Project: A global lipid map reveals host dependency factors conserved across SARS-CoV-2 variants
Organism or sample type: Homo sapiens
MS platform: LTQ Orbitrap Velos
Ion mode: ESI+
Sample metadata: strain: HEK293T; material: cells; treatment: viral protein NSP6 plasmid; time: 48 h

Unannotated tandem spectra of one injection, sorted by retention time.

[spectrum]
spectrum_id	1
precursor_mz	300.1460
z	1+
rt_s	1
82.8945|67
112.1313|157
212.2433|98
215.0565|169
226.1497|83
243.1469|94
268.3015|454
273.3322|191
282.2749|664
283.1735|999

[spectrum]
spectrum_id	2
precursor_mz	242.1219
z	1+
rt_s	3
122.1163|84
144.1641|48
157.0519|137
182.0235|130
193.2465|75
206.1914|87
207.2649|126
210.2535|224
224.2003|841
225.1938|999

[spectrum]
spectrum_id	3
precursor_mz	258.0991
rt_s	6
119.0621|16
169.1969|16
192.2426|16
225.0653|15
258.0972|999

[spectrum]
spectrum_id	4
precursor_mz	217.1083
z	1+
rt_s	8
155.1381|620
173.2109|999
175.2155|40
176.1491|22
199.0899|530

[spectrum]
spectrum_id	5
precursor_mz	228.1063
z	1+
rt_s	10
129.1643|27
194.8133|25
220.1822|26
228.1060|999

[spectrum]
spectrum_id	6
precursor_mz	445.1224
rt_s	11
341.1600|120
362.9017|153
369.2801|46
385.2431|245
387.1205|110
413.3604|52
426.3451|47
427.2650|155
429.0774|999
437.2116|89

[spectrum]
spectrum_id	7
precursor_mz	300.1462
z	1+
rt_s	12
69.0777|549
71.9481|269
185.0816|719
198.1787|206
222.2701|473
225.1012|887
226.2872|999
238.1643|434
239.2006|360
269.8705|493

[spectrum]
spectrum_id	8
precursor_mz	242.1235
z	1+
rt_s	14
109.1292|158
115.0897|30
150.1922|92
156.9842|92
178.2239|69
182.2181|71
206.1646|172
224.2415|999
225.2200|355

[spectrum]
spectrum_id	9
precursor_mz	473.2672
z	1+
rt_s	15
211.0690|539
331.0575|217
357.1812|153
384.3978|367
387.9323|154
388.8591|260
414.2016|329
415.3337|999
429.2543|326
455.3116|519

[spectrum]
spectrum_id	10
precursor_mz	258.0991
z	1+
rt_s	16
90.8928|14
96.9417|16
175.1934|14
180.8077|14
180.9199|14
186.9055|15
210.1191|15
258.0971|999

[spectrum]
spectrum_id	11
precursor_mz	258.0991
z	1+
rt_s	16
76.0226|308
104.0139|45
202.2537|462
241.1564|999

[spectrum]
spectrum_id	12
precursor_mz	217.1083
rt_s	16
111.1031|194
128.1206|21
129.1239|79
141.1672|39
155.0984|452
173.1605|999
176.0291|38
199.1392|865

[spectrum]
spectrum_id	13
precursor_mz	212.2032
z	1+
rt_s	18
84.0117|60
85.1162|53
86.1155|999
136.1023|511
138.0943|59
149.0929|277
153.1460|41
195.2429|102

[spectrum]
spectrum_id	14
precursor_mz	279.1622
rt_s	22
99.8665|604
100.8927|626
108.8567|650
149.0242|514
206.9516|486
220.9723|999
224.9968|605
232.9986|532

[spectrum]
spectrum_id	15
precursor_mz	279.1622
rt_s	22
149.0710|217
196.8821|79
201.2279|148
205.0592|999
221.1998|387
233.0979|146
241.1934|80
243.2951|170
251.2012|173
262.3172|95

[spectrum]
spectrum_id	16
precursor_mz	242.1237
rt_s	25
81.0149|55
154.1221|47
182.1774|221
183.0075|113
207.2140|237
224.1950|999
225.2588|568

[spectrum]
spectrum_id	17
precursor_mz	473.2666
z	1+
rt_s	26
304.1871|349
357.1213|376
391.0438|999
405.0801|440
412.6964|445
415.2300|389
437.4974|651
438.3154|576
455.2558|782
456.2068|625

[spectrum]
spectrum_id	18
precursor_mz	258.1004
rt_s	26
257.2674|18
258.0973|999
258.1219|271
258.2221|59
258.2799|18

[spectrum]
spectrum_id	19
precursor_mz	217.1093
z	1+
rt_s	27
119.1202|61
129.1338|116
142.9812|26
146.9546|56
155.0521|999
173.1728|693
199.0724|313

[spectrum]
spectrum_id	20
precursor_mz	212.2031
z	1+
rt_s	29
67.0817|133
86.1070|925
138.1566|44
154.1859|102
168.1453|209
194.1594|115
195.2226|999

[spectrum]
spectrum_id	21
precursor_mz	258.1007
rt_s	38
143.1285|16
166.0118|16
167.0005|15
175.1444|17
205.0242|16
214.0962|17
258.0975|999

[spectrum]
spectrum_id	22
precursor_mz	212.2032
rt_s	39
53.0218|96
141.0877|415
150.1675|205
152.1673|440
170.1211|317
178.2006|428
179.1441|500
194.1837|999

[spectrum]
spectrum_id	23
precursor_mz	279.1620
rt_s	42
109.0948|96
121.0547|129
149.0949|816
155.1873|212
166.8189|185
205.2108|835
209.1289|143
220.8765|999
237.2034|69
243.2607|127

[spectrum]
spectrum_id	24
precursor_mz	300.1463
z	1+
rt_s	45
102.1279|168
116.0909|128
210.0983|138
212.0822|184
256.3177|193
268.2833|327
269.2596|298
281.1580|238
282.3263|631
283.2926|999

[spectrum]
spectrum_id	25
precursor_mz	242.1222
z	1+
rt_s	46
69.0655|90
168.1753|23
188.1334|25
196.1260|153
200.0411|42
207.2156|359
213.9306|33
224.2316|999
225.2202|443

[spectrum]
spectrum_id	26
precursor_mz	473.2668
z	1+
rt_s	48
171.1174|190
196.0788|295
235.2090|197
357.0831|999
391.0400|520
399.0872|307
413.0370|362
415.3732|571
455.2600|656
456.4425|393

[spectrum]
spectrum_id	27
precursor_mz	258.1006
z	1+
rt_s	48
100.0136|15
117.1306|18
117.9910|20
128.9865|19
139.9171|15
182.0403|16
187.9229|17
213.9426|18
234.8226|15
258.0972|999

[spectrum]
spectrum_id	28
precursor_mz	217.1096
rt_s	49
129.0579|51
139.1652|59
155.1690|733
156.9282|34
157.9786|32
173.1489|999
199.1549|934

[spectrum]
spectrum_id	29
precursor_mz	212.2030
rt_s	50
85.0804|149
86.1057|999
89.1217|275
108.0140|302
123.1652|424
142.1660|55
150.1073|157
165.1195|90
170.1841|104
194.1158|272

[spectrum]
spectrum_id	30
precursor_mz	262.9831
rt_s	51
105.1454|300
129.0961|62
171.1765|266
192.1992|36
245.1628|999

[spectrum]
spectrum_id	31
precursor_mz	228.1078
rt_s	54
228.1060|999
228.1623|80
228.1980|142
228.2331|269

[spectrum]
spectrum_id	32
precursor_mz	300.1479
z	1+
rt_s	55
90.0628|134
109.1167|222
156.1183|163
187.1798|172
207.1889|112
212.2380|193
214.8952|86
229.2830|91
270.3244|129
282.3372|999

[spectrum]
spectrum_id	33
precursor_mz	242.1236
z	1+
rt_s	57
124.1176|102
154.0383|37
198.0654|152
214.2035|46
224.2511|999
225.2756|232

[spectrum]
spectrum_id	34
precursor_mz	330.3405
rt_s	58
100.0137|10
128.9551|10
225.2734|10
286.9754|10
316.2390|11
330.3384|999

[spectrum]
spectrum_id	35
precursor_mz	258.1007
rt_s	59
94.9493|17
208.2277|17
258.0972|999

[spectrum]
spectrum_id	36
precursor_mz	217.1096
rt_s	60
85.1112|51
111.1216|137
129.1444|90
130.1416|22
155.0670|283
156.9244|50
158.0887|48
173.0711|999
199.1702|579
200.1819|46

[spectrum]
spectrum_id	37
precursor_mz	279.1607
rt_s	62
133.1090|293
141.1511|304
216.8032|339
220.9725|999

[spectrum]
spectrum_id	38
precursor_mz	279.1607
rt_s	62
119.1160|187
121.1609|306
127.1314|140
149.0326|516
179.0598|281
205.1340|999
223.1546|285
243.2083|128
250.7148|227
261.2184|746

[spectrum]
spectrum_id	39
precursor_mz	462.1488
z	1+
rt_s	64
213.1718|74
239.0075|56
301.1089|34
333.0115|35
368.4353|92
377.0299|59
398.7854|53
416.2503|220
444.2736|144
445.2095|999

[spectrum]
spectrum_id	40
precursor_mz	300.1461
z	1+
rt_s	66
93.0955|70
100.1359|58
109.1173|101
157.0835|83
225.9364|92
241.0930|132
242.1849|104
263.1783|61
282.2407|638
283.2716|999

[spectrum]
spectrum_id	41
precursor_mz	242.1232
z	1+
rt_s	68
80.9747|241
82.0494|124
158.1845|42
167.0323|227
179.2002|520
196.1488|187
207.0803|163
224.2852|999
225.2261|358

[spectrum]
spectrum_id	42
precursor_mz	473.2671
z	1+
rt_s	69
279.3109|340
325.1194|400
357.3787|357
359.3004|254
365.2909|420
375.3467|347
388.1216|520
413.1776|375
428.8823|403
455.8998|999

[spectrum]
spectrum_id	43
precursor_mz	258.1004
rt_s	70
100.0206|20
160.8006|19
177.9387|18
203.7641|20
251.2088|17
256.1534|24
258.0969|999

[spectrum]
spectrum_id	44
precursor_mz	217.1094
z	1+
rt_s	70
155.0550|761
161.1095|43
173.1188|999
199.1316|740

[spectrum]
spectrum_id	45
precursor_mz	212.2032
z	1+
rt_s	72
72.1000|767
94.0819|97
124.1188|148
140.1140|108
152.1047|999
153.1768|149
177.9751|171
179.1180|999
194.1202|603
195.1835|639

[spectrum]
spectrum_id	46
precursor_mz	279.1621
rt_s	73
98.1223|387
140.1856|415
169.9760|475
220.9722|999
251.1068|443
252.1336|400

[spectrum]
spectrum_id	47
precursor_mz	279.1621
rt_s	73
149.0364|168
166.9432|171
191.1933|85
204.0645|126
205.0958|999
221.0031|260
223.1386|90
243.2515|142
259.1932|85
261.1674|326

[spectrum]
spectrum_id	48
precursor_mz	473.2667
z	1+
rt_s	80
197.1297|506
369.9417|999
387.9568|396
389.4284|193
391.3878|170
397.3414|306
415.2290|478
425.4668|706
431.3114|287
443.7970|766

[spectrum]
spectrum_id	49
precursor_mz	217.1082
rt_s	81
109.1081|121
129.0835|129
130.1035|44
143.1343|147
155.1428|999
155.8607|58
158.1982|115
173.1584|943
175.1306|288
176.0294|27

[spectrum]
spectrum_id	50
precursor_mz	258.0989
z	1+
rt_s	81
111.8509|14
129.9388|17
167.0565|15
179.9140|17
203.0922|17
258.0971|999

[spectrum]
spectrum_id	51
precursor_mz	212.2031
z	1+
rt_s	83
136.1675|745
140.1618|72
142.1787|247
155.0948|178
177.2098|260
178.2059|436
195.2022|999

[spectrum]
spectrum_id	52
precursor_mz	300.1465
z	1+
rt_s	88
104.0984|65
139.0129|63
199.0722|56
213.1579|53
225.2148|80
241.1555|264
255.1921|206
268.2828|605
283.3304|999
288.9772|51

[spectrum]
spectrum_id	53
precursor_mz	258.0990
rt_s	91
94.9913|16
141.8987|16
236.1322|18
258.0972|999

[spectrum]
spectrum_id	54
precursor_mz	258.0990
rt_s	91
142.1757|33
172.9508|208
175.1678|322
182.2010|209
223.2051|166
239.2092|196
240.3002|999

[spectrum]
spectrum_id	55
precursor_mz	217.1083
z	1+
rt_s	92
83.0930|148
109.0970|67
111.1043|413
129.0276|68
143.1787|182
147.1052|52
155.1168|999
158.1474|51
173.1554|911
199.1407|775

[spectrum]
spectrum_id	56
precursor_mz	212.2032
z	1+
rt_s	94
72.0926|539
91.1171|43
136.0424|999
150.1817|73
178.2146|324
179.2271|346
194.1972|65

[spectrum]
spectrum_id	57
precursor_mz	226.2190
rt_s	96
124.0901|322
150.1966|614
154.1688|157
193.2204|400
209.2085|999

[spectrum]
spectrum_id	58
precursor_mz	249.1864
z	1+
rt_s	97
91.0263|32
118.1125|24
150.1172|39
160.1950|111
161.1532|513
175.1198|64
176.1864|999
193.1094|98
207.1268|47

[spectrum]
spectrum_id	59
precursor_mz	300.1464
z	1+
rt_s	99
67.0869|246
95.0733|357
122.1346|877
163.0873|942
172.1947|902
183.0236|999
243.2322|670
254.2304|469
263.9721|946
265.1748|812

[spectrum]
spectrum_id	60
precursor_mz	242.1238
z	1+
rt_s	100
169.1515|66
178.1424|196
201.1582|120
207.1113|108
223.2257|55
224.2844|907
225.1702|999
